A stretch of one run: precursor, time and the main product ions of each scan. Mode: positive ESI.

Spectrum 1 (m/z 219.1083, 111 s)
| peak_mz | rel_int |
| ---: | ---: |
| 202.1055 | 7 |
| 201.1031 | 55 |
| 183.0914 | 4 |
| 174.1108 | 12 |
| 173.1079 | 100 |
| 171.0914 | 4 |
| 158.0822 | 14 |
| 145.0771 | 14 |
| 132.0677 | 44 |
| 131.0599 | 29 |
| 119.0618 | 4 |

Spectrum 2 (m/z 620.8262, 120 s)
| peak_mz | rel_int |
| ---: | ---: |
| 558.0137 | 33 |
| 541.0068 | 12 |
| 540.0051 | 100 |
| 477.9866 | 33 |
| 477.0089 | 8 |
| 475.9982 | 24 |
| 457.9840 | 9 |
| 455.9875 | 18 |
| 413.9757 | 19 |
| 393.9712 | 23 |
| 373.9671 | 8 |
| 331.9536 | 17 |
| 289.9441 | 8 |
| 269.9338 | 10 |

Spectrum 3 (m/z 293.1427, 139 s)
| peak_mz | rel_int |
| ---: | ---: |
| 291.1636 | 10 |
| 275.1452 | 14 |
| 219.1125 | 23 |
| 202.1024 | 21 |
| 201.1038 | 100 |
| 174.1112 | 15 |
| 173.1085 | 75 |
| 161.0981 | 9 |
| 148.9872 | 10 |
| 148.0832 | 9 |
| 132.0677 | 24 |
| 131.0597 | 14 |
| 125.8746 | 11 |
| 118.0511 | 9 |

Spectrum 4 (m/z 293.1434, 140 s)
| peak_mz | rel_int |
| ---: | ---: |
| 275.1413 | 22 |
| 271.3407 | 9 |
| 219.1139 | 27 |
| 202.1080 | 38 |
| 201.1024 | 100 |
| 201.0443 | 10 |
| 174.1123 | 20 |
| 173.1078 | 78 |
| 159.0917 | 11 |
| 158.0880 | 13 |
| 157.0736 | 9 |
| 145.0787 | 11 |
| 132.0679 | 11 |
| 131.0594 | 14 |

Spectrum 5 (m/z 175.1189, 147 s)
| peak_mz | rel_int |
| ---: | ---: |
| 147.0874 | 14 |
| 146.0829 | 63 |
| 145.0767 | 100 |
| 119.0603 | 4 |

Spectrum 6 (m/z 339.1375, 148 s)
| peak_mz | rel_int |
| ---: | ---: |
| 322.1336 | 35 |
| 321.1345 | 35 |
| 312.1587 | 21 |
| 311.1531 | 35 |
| 266.1154 | 58 |
| 251.1286 | 17 |
| 249.1163 | 100 |
| 238.1203 | 83 |
| 237.1189 | 18 |
| 223.0976 | 49 |
| 218.0948 | 22 |
| 205.0996 | 33 |
| 203.0774 | 18 |
| 107.0605 | 20 |

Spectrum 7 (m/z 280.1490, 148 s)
| peak_mz | rel_int |
| ---: | ---: |
| 251.1300 | 100 |
| 248.1095 | 13 |
| 247.1032 | 15 |
| 247.0969 | 11 |
| 238.1131 | 11 |
| 237.7480 | 11 |
| 237.1080 | 27 |
| 236.1091 | 63 |
| 235.1139 | 13 |
| 221.0957 | 21 |
| 211.0978 | 11 |
| 148.0929 | 11 |
| 145.0750 | 11 |
| 98.9800 | 12 |

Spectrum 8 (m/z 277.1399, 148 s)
| peak_mz | rel_int |
| ---: | ---: |
| 263.1319 | 30 |
| 260.1581 | 13 |
| 257.1244 | 13 |
| 251.1305 | 100 |
| 247.0995 | 19 |
| 241.1019 | 13 |
| 236.1055 | 59 |
| 211.1005 | 14 |
| 167.9129 | 13 |
| 145.0752 | 29 |
| 132.0667 | 24 |
| 125.1283 | 14 |
| 98.9742 | 18 |
| 88.9925 | 14 |

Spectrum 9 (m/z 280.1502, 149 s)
| peak_mz | rel_int |
| ---: | ---: |
| 263.1270 | 10 |
| 262.1369 | 10 |
| 252.1285 | 16 |
| 251.1296 | 100 |
| 237.1090 | 12 |
| 236.1055 | 47 |
| 234.1024 | 34 |
| 222.0795 | 11 |
| 221.0883 | 18 |
| 211.0939 | 20 |
| 194.0737 | 10 |
| 172.9439 | 10 |
| 132.9548 | 10 |
| 107.0516 | 11 |

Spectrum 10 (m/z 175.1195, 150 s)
| peak_mz | rel_int |
| ---: | ---: |
| 175.1228 | 54 |
| 173.1034 | 5 |
| 159.0878 | 9 |
| 146.0826 | 41 |
| 145.0762 | 100 |
| 142.0383 | 5 |
| 134.9641 | 5 |
| 132.0849 | 5 |
| 121.9630 | 5 |
| 119.0639 | 11 |
| 118.0657 | 4 |
| 98.9676 | 5 |
| 76.9330 | 5 |
| 70.0140 | 6 |

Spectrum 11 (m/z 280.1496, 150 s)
| peak_mz | rel_int |
| ---: | ---: |
| 263.1303 | 70 |
| 252.1298 | 38 |
| 251.1288 | 100 |
| 248.1101 | 14 |
| 246.1156 | 12 |
| 242.9455 | 11 |
| 236.1062 | 65 |
| 211.0991 | 19 |
| 210.0993 | 11 |
| 160.8457 | 12 |
| 145.0703 | 13 |
| 128.9362 | 15 |
| 121.0778 | 11 |
| 95.0272 | 12 |

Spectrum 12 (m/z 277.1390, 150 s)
| peak_mz | rel_int |
| ---: | ---: |
| 263.1282 | 27 |
| 257.1327 | 18 |
| 251.1297 | 100 |
| 236.1043 | 21 |
| 235.1017 | 19 |
| 221.0829 | 23 |
| 211.1075 | 24 |
| 170.0791 | 21 |
| 159.0542 | 15 |
| 146.0826 | 28 |
| 145.0808 | 47 |
| 131.1176 | 16 |
| 131.0580 | 24 |
| 119.0596 | 14 |

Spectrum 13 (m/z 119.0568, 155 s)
| peak_mz | rel_int |
| ---: | ---: |
| 119.0593 | 100 |
| 102.1061 | 12 |
| 99.9514 | 9 |
| 93.0507 | 10 |
| 92.0502 | 13 |
| 53.0560 | 8 |

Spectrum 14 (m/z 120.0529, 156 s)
| peak_mz | rel_int |
| ---: | ---: |
| 120.0564 | 100 |
| 118.0528 | 18 |
| 102.0298 | 18 |
| 99.0132 | 19 |
| 92.0576 | 21 |
| 84.0868 | 16 |

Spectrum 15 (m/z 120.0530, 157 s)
| peak_mz | rel_int |
| ---: | ---: |
| 114.0172 | 29 |
| 93.0544 | 37 |
| 92.0476 | 100 |
| 90.0292 | 26 |

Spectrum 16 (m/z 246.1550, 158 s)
| peak_mz | rel_int |
| ---: | ---: |
| 230.1364 | 20 |
| 229.1336 | 100 |
| 227.1255 | 8 |
| 201.1384 | 57 |
| 200.9851 | 7 |
| 187.1187 | 7 |
| 172.1080 | 7 |
| 171.0902 | 7 |
| 158.0860 | 7 |
| 146.0877 | 8 |
| 145.0784 | 41 |
| 133.0739 | 8 |
| 132.0666 | 77 |
| 131.0620 | 31 |

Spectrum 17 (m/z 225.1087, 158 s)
| peak_mz | rel_int |
| ---: | ---: |
| 223.1002 | 12 |
| 209.0929 | 22 |
| 208.0886 | 100 |
| 198.1040 | 26 |
| 197.0819 | 18 |
| 196.0853 | 11 |
| 182.0872 | 21 |
| 181.0769 | 59 |
| 133.0605 | 16 |
| 132.0592 | 13 |
| 118.0528 | 14 |
| 81.9810 | 11 |
| 51.0103 | 13 |
| 46.0409 | 12 |

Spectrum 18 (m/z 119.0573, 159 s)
| peak_mz | rel_int |
| ---: | ---: |
| 119.0596 | 100 |
| 92.0501 | 23 |
| 68.1906 | 9 |
| 60.1076 | 10 |

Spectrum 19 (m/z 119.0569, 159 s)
| peak_mz | rel_int |
| ---: | ---: |
| 119.0606 | 100 |
| 92.0505 | 26 |
| 80.0177 | 15 |

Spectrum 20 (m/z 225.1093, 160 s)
| peak_mz | rel_int |
| ---: | ---: |
| 208.0901 | 100 |
| 207.0784 | 25 |
| 197.0699 | 13 |
| 182.0826 | 15 |
| 181.0778 | 21 |
| 158.1811 | 13 |
| 149.0285 | 15 |
| 145.0858 | 13 |
| 132.0575 | 14 |
| 125.0727 | 18 |
| 123.0791 | 14 |
| 119.0585 | 21 |
| 101.0099 | 13 |
| 96.9189 | 13 |

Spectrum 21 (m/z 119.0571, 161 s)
| peak_mz | rel_int |
| ---: | ---: |
| 119.0603 | 100 |
| 92.0499 | 22 |
| 91.0358 | 7 |
| 85.8797 | 8 |

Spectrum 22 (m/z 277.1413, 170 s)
| peak_mz | rel_int |
| ---: | ---: |
| 261.1162 | 14 |
| 259.1433 | 33 |
| 241.1326 | 46 |
| 239.1637 | 14 |
| 231.1259 | 16 |
| 217.1353 | 13 |
| 173.9785 | 14 |
| 159.0911 | 46 |
| 158.0858 | 21 |
| 146.0783 | 22 |
| 145.0759 | 100 |
| 133.0775 | 31 |
| 132.0692 | 28 |
| 119.0569 | 26 |

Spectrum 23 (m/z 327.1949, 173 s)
| peak_mz | rel_int |
| ---: | ---: |
| 325.1764 | 12 |
| 264.9261 | 5 |
| 210.1971 | 8 |
| 184.8934 | 5 |
| 175.0879 | 7 |
| 149.0650 | 5 |
| 147.0976 | 7 |
| 145.0810 | 7 |
| 133.0695 | 6 |
| 132.0624 | 15 |
| 131.0610 | 100 |
| 116.0712 | 9 |
| 104.0504 | 7 |
| 82.0171 | 8 |

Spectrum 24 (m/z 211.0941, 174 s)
| peak_mz | rel_int |
| ---: | ---: |
| 195.0787 | 100 |
| 185.0991 | 39 |
| 185.0705 | 35 |
| 184.0896 | 59 |
| 184.0562 | 35 |
| 183.0797 | 35 |
| 182.9867 | 42 |
| 182.0733 | 29 |
| 171.0789 | 34 |
| 170.0688 | 51 |
| 157.0735 | 42 |
| 132.9572 | 38 |
| 122.0906 | 46 |
| 116.9277 | 32 |

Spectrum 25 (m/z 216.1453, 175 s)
| peak_mz | rel_int |
| ---: | ---: |
| 201.1252 | 40 |
| 199.1252 | 32 |
| 187.1096 | 35 |
| 174.1025 | 24 |
| 173.0897 | 34 |
| 162.1025 | 27 |
| 161.0950 | 100 |
| 160.0891 | 85 |
| 159.0841 | 27 |
| 158.0746 | 32 |
| 146.0685 | 41 |
| 132.9577 | 27 |
| 118.0506 | 25 |
| 62.0223 | 24 |

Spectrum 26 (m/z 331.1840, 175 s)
| peak_mz | rel_int |
| ---: | ---: |
| 311.1281 | 4 |
| 277.1557 | 4 |
| 213.1414 | 5 |
| 200.1261 | 9 |
| 199.1243 | 100 |
| 187.1275 | 4 |
| 184.1026 | 10 |
| 171.0898 | 9 |
| 145.0746 | 13 |
| 139.8313 | 5 |
| 133.0763 | 9 |
| 132.0679 | 14 |
| 131.0603 | 9 |
| 49.9717 | 4 |

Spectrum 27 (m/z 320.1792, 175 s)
| peak_mz | rel_int |
| ---: | ---: |
| 304.1699 | 6 |
| 303.1597 | 11 |
| 292.1637 | 24 |
| 291.2102 | 6 |
| 291.1639 | 100 |
| 274.1357 | 12 |
| 263.9499 | 6 |
| 261.1274 | 6 |
| 252.0652 | 6 |
| 249.1145 | 6 |
| 248.1028 | 15 |
| 211.0972 | 6 |
| 119.0599 | 10 |
| 95.9719 | 6 |

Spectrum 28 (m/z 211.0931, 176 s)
| peak_mz | rel_int |
| ---: | ---: |
| 197.1166 | 26 |
| 196.0706 | 28 |
| 194.0727 | 100 |
| 184.0928 | 95 |
| 182.0761 | 28 |
| 180.2026 | 24 |
| 172.0849 | 26 |
| 170.1003 | 26 |
| 168.0730 | 28 |
| 167.0631 | 83 |
| 144.0650 | 52 |
| 140.9647 | 25 |
| 131.0593 | 39 |
| 96.8662 | 26 |

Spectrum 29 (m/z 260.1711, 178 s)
| peak_mz | rel_int |
| ---: | ---: |
| 244.1516 | 12 |
| 243.1507 | 100 |
| 216.1591 | 5 |
| 215.1550 | 36 |
| 201.1383 | 3 |
| 145.0762 | 16 |
| 133.0734 | 5 |
| 132.0676 | 32 |
| 131.0608 | 9 |

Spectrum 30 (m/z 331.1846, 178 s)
| peak_mz | rel_int |
| ---: | ---: |
| 201.1415 | 4 |
| 200.1256 | 13 |
| 199.1228 | 100 |
| 187.1201 | 4 |
| 185.1316 | 4 |
| 184.0985 | 10 |
| 172.1022 | 3 |
| 171.0914 | 4 |
| 146.0751 | 4 |
| 145.0768 | 13 |
| 133.0742 | 11 |
| 132.0681 | 15 |
| 131.0600 | 3 |
| 98.9697 | 4 |

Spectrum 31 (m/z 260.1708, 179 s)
| peak_mz | rel_int |
| ---: | ---: |
| 244.1532 | 19 |
| 243.1502 | 100 |
| 216.1563 | 7 |
| 215.1551 | 46 |
| 201.1380 | 3 |
| 173.1075 | 4 |
| 159.0913 | 4 |
| 146.0823 | 4 |
| 145.0753 | 13 |
| 133.0747 | 8 |
| 132.0683 | 33 |
| 131.0599 | 11 |
| 119.0607 | 3 |

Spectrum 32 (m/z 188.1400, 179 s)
| peak_mz | rel_int |
| ---: | ---: |
| 188.1440 | 100 |
| 174.1283 | 3 |
| 172.1267 | 3 |
| 161.1148 | 6 |
| 160.1508 | 3 |
| 160.1117 | 26 |
| 145.0748 | 3 |
| 144.0804 | 3 |
| 132.0765 | 5 |
| 131.0692 | 2 |
| 123.9169 | 3 |
| 117.0591 | 3 |
| 95.0991 | 3 |
| 58.0079 | 3 |

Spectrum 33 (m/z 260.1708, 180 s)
| peak_mz | rel_int |
| ---: | ---: |
| 260.1730 | 29 |
| 244.1493 | 9 |
| 243.1501 | 100 |
| 241.1316 | 8 |
| 216.1566 | 19 |
| 215.1549 | 48 |
| 179.0726 | 8 |
| 172.0927 | 16 |
| 145.0773 | 40 |
| 133.0754 | 12 |
| 132.0683 | 53 |
| 131.0618 | 29 |
| 119.0621 | 10 |
| 98.9716 | 23 |

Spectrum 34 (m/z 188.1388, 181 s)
| peak_mz | rel_int |
| ---: | ---: |
| 186.1304 | 34 |
| 181.1675 | 22 |
| 160.1133 | 100 |
| 156.0824 | 21 |
| 147.0785 | 23 |
| 146.0935 | 34 |
| 145.0742 | 40 |
| 145.0069 | 30 |
| 132.9642 | 21 |
| 132.0691 | 62 |
| 131.0586 | 21 |
| 127.1071 | 23 |
| 122.0665 | 24 |
| 111.1205 | 31 |

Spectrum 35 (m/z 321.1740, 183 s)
| peak_mz | rel_int |
| ---: | ---: |
| 304.1673 | 11 |
| 303.1634 | 35 |
| 289.1384 | 7 |
| 275.1342 | 9 |
| 260.1070 | 7 |
| 247.1480 | 10 |
| 230.1373 | 32 |
| 229.1334 | 100 |
| 202.1430 | 9 |
| 201.1399 | 43 |
| 201.1009 | 7 |
| 146.0941 | 6 |
| 145.0750 | 20 |
| 132.0671 | 24 |

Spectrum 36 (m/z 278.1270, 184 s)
| peak_mz | rel_int |
| ---: | ---: |
| 235.0974 | 6 |
| 234.1036 | 17 |
| 233.1000 | 100 |
| 201.1278 | 5 |
| 178.0453 | 12 |
| 159.0913 | 4 |
| 145.0751 | 3 |

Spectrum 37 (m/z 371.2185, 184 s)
| peak_mz | rel_int |
| ---: | ---: |
| 369.1992 | 31 |
| 353.2469 | 10 |
| 262.1242 | 10 |
| 229.1290 | 10 |
| 221.0472 | 10 |
| 175.0918 | 18 |
| 173.1036 | 12 |
| 157.0777 | 10 |
| 146.0865 | 11 |
| 145.0739 | 11 |
| 133.0811 | 10 |
| 132.0688 | 20 |
| 131.0597 | 100 |
| 130.0633 | 14 |

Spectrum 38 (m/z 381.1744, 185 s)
| peak_mz | rel_int |
| ---: | ---: |
| 364.1618 | 21 |
| 263.1305 | 43 |
| 249.1152 | 34 |
| 248.1058 | 15 |
| 246.1067 | 34 |
| 238.1179 | 20 |
| 237.1109 | 74 |
| 236.1066 | 91 |
| 235.0971 | 16 |
| 212.0988 | 22 |
| 211.0975 | 100 |
| 172.0931 | 20 |
| 171.0933 | 59 |
| 145.0754 | 38 |

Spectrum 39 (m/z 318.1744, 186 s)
| peak_mz | rel_int |
| ---: | ---: |
| 303.1620 | 13 |
| 273.1652 | 9 |
| 256.1847 | 13 |
| 255.1857 | 14 |
| 244.1567 | 19 |
| 243.1512 | 100 |
| 240.1520 | 10 |
| 216.1549 | 10 |
| 215.1545 | 39 |
| 201.1022 | 20 |
| 173.1080 | 12 |
| 146.0751 | 15 |
| 133.0684 | 9 |
| 132.0665 | 23 |

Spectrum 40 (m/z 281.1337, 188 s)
| peak_mz | rel_int |
| ---: | ---: |
| 266.1233 | 10 |
| 263.1285 | 38 |
| 262.1280 | 10 |
| 252.1323 | 9 |
| 251.1303 | 84 |
| 248.1082 | 15 |
| 247.0988 | 16 |
| 237.1105 | 15 |
| 236.1078 | 100 |
| 235.0961 | 24 |
| 221.0845 | 13 |
| 210.0979 | 10 |
| 208.1341 | 9 |
| 98.9748 | 10 |

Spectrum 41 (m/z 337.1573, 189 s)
| peak_mz | rel_int |
| ---: | ---: |
| 335.2546 | 11 |
| 291.1585 | 24 |
| 263.9466 | 11 |
| 221.9885 | 11 |
| 202.1030 | 38 |
| 201.1489 | 11 |
| 201.1024 | 100 |
| 183.2155 | 13 |
| 174.1098 | 15 |
| 173.1095 | 90 |
| 158.0913 | 10 |
| 145.0740 | 13 |
| 132.0691 | 10 |
| 131.0639 | 14 |

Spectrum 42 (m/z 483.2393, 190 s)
| peak_mz | rel_int |
| ---: | ---: |
| 415.0382 | 11 |
| 376.9653 | 13 |
| 274.1637 | 11 |
| 273.1616 | 100 |
| 273.1160 | 14 |
| 262.9879 | 11 |
| 257.1578 | 11 |
| 255.1525 | 47 |
| 248.9649 | 13 |
| 224.8094 | 12 |
| 214.1337 | 13 |
| 211.0988 | 29 |
| 167.0792 | 15 |
| 138.0614 | 11 |

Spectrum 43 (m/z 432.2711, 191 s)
| peak_mz | rel_int |
| ---: | ---: |
| 415.2511 | 13 |
| 371.2428 | 11 |
| 344.0722 | 9 |
| 327.2094 | 10 |
| 310.0630 | 9 |
| 268.1795 | 9 |
| 221.1430 | 10 |
| 215.1680 | 9 |
| 201.1066 | 10 |
| 177.1146 | 35 |
| 145.0788 | 13 |
| 134.0879 | 9 |
| 133.0849 | 100 |
| 131.0677 | 9 |

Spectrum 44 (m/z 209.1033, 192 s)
| peak_mz | rel_int |
| ---: | ---: |
| 195.0822 | 40 |
| 194.0734 | 48 |
| 193.0635 | 14 |
| 185.0724 | 13 |
| 184.0882 | 100 |
| 183.0813 | 22 |
| 170.0704 | 15 |
| 167.0611 | 39 |
| 157.0722 | 15 |
| 156.0636 | 8 |
| 144.0679 | 9 |
| 143.0612 | 11 |
| 140.0487 | 8 |
| 131.0576 | 9 |

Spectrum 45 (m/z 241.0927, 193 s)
| peak_mz | rel_int |
| ---: | ---: |
| 227.0740 | 15 |
| 226.0746 | 100 |
| 209.0657 | 9 |
| 199.0830 | 10 |
| 198.0776 | 25 |
| 197.0694 | 14 |
| 191.0715 | 6 |
| 182.0813 | 8 |
| 170.0792 | 11 |
| 169.0765 | 26 |
| 158.0712 | 6 |
| 132.0663 | 6 |
| 98.9744 | 8 |
| 47.9304 | 8 |

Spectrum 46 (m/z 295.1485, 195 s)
| peak_mz | rel_int |
| ---: | ---: |
| 295.1515 | 8 |
| 293.1387 | 9 |
| 237.1354 | 6 |
| 236.1057 | 20 |
| 235.0959 | 10 |
| 221.0797 | 19 |
| 213.0987 | 5 |
| 212.1010 | 33 |
| 211.0989 | 100 |
| 210.1078 | 5 |
| 170.0845 | 6 |
| 137.9890 | 6 |
| 132.0661 | 6 |
| 129.0673 | 6 |

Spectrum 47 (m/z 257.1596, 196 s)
| peak_mz | rel_int |
| ---: | ---: |
| 200.1276 | 19 |
| 199.1260 | 31 |
| 187.1256 | 21 |
| 186.1164 | 13 |
| 183.0988 | 16 |
| 173.1106 | 13 |
| 172.1024 | 14 |
| 171.0891 | 18 |
| 170.0864 | 13 |
| 169.0752 | 12 |
| 145.0735 | 40 |
| 133.0750 | 19 |
| 132.0680 | 100 |
| 131.0595 | 94 |

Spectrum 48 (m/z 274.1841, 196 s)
| peak_mz | rel_int |
| ---: | ---: |
| 258.1687 | 21 |
| 257.2279 | 3 |
| 257.1653 | 100 |
| 256.1809 | 4 |
| 230.1703 | 10 |
| 229.1700 | 30 |
| 203.2243 | 3 |
| 146.0788 | 4 |
| 145.0746 | 19 |
| 133.0729 | 4 |
| 132.0670 | 18 |
| 131.0620 | 9 |

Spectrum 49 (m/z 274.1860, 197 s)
| peak_mz | rel_int |
| ---: | ---: |
| 259.1671 | 3 |
| 258.2211 | 3 |
| 258.1684 | 30 |
| 257.1659 | 100 |
| 230.1761 | 5 |
| 229.1703 | 42 |
| 172.0964 | 5 |
| 159.0927 | 4 |
| 146.0811 | 5 |
| 145.0762 | 13 |
| 133.0724 | 3 |
| 132.0668 | 21 |
| 131.0606 | 10 |
| 119.0620 | 3 |

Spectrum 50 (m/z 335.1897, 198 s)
| peak_mz | rel_int |
| ---: | ---: |
| 317.1829 | 6 |
| 298.2131 | 4 |
| 261.1635 | 11 |
| 244.1520 | 14 |
| 243.1499 | 100 |
| 216.1626 | 4 |
| 215.1561 | 19 |
| 146.0833 | 4 |
| 145.0760 | 7 |
| 132.0680 | 9 |
| 131.0644 | 4 |

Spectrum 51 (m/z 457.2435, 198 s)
| peak_mz | rel_int |
| ---: | ---: |
| 425.1705 | 9 |
| 419.2499 | 8 |
| 364.1688 | 8 |
| 361.1998 | 8 |
| 331.2469 | 8 |
| 293.8918 | 8 |
| 175.1294 | 8 |
| 175.0836 | 16 |
| 132.0633 | 14 |
| 131.0601 | 100 |
| 130.9539 | 8 |
| 106.9962 | 8 |
| 89.0376 | 9 |
| 50.0068 | 7 |

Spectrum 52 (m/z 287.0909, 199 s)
| peak_mz | rel_int |
| ---: | ---: |
| 287.0925 | 29 |
| 252.0588 | 14 |
| 243.1568 | 12 |
| 243.0600 | 21 |
| 242.0632 | 100 |
| 225.0358 | 12 |
| 211.1036 | 11 |
| 210.1065 | 12 |
| 210.0873 | 19 |
| 209.0806 | 20 |
| 158.0688 | 12 |
| 148.0907 | 20 |
| 145.0716 | 11 |
| 119.0555 | 12 |

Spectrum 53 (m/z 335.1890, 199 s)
| peak_mz | rel_int |
| ---: | ---: |
| 317.1856 | 4 |
| 262.1609 | 5 |
| 261.1607 | 6 |
| 245.1614 | 5 |
| 244.1527 | 19 |
| 243.1505 | 100 |
| 216.1596 | 3 |
| 215.1563 | 36 |
| 159.0895 | 3 |
| 145.0771 | 5 |
| 132.0678 | 13 |
| 131.0578 | 7 |

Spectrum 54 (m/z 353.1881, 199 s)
| peak_mz | rel_int |
| ---: | ---: |
| 335.1671 | 4 |
| 251.1279 | 8 |
| 247.0929 | 4 |
| 236.1028 | 7 |
| 235.0959 | 5 |
| 234.0770 | 4 |
| 212.0994 | 25 |
| 211.0994 | 100 |
| 199.9379 | 5 |
| 184.0886 | 4 |
| 144.1246 | 4 |
| 143.1071 | 15 |
| 125.0973 | 11 |
| 107.0872 | 8 |

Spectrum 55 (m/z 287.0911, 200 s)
| peak_mz | rel_int |
| ---: | ---: |
| 285.3133 | 11 |
| 243.0667 | 30 |
| 242.0633 | 100 |
| 239.1670 | 12 |
| 214.0417 | 11 |
| 212.0841 | 10 |
| 210.0858 | 19 |
| 209.0798 | 12 |
| 183.0917 | 13 |
| 175.1136 | 12 |
| 169.0772 | 15 |
| 149.0870 | 10 |
| 147.0857 | 10 |
| 54.0793 | 12 |

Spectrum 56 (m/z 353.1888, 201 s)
| peak_mz | rel_int |
| ---: | ---: |
| 333.1858 | 7 |
| 222.9849 | 7 |
| 222.0864 | 8 |
| 212.0999 | 15 |
| 211.0963 | 100 |
| 197.0940 | 9 |
| 194.0738 | 9 |
| 193.0667 | 7 |
| 184.0885 | 7 |
| 171.0870 | 8 |
| 143.1077 | 15 |
| 116.8352 | 9 |
| 111.0470 | 8 |
| 109.1441 | 8 |

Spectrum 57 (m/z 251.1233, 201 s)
| peak_mz | rel_int |
| ---: | ---: |
| 237.1091 | 12 |
| 236.1061 | 100 |
| 235.0983 | 30 |
| 234.1030 | 6 |
| 222.0868 | 4 |
| 221.0832 | 29 |
| 195.0785 | 3 |

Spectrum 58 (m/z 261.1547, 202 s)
| peak_mz | rel_int |
| ---: | ---: |
| 244.1533 | 15 |
| 243.1509 | 100 |
| 216.1570 | 8 |
| 215.1547 | 43 |
| 172.0990 | 3 |
| 145.0768 | 15 |
| 133.0745 | 5 |
| 132.0678 | 27 |
| 131.0596 | 10 |

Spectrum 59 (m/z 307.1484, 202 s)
| peak_mz | rel_int |
| ---: | ---: |
| 290.1398 | 17 |
| 289.1423 | 25 |
| 261.1174 | 16 |
| 259.9682 | 13 |
| 252.1333 | 18 |
| 251.1270 | 84 |
| 248.1046 | 19 |
| 236.1045 | 100 |
| 235.1013 | 21 |
| 234.0924 | 22 |
| 222.1008 | 13 |
| 221.0760 | 21 |
| 211.1025 | 21 |
| 210.0945 | 17 |

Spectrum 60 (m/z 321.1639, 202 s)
| peak_mz | rel_int |
| ---: | ---: |
| 319.1570 | 15 |
| 305.1665 | 15 |
| 304.1622 | 20 |
| 303.1598 | 65 |
| 294.1770 | 21 |
| 293.1752 | 100 |
| 249.1127 | 22 |
| 248.1038 | 26 |
| 237.1103 | 23 |
| 236.1026 | 20 |
| 200.1188 | 56 |
| 187.1243 | 48 |
| 185.1082 | 31 |
| 107.0594 | 24 |

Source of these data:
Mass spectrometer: impact
Sample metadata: extract: C18 solid-phase filter; method: injection 20 uL; material: sea surface water
Study: CAICE CARB C18 Aerosol Headspace Samples Maxis Impact LCMS Runs
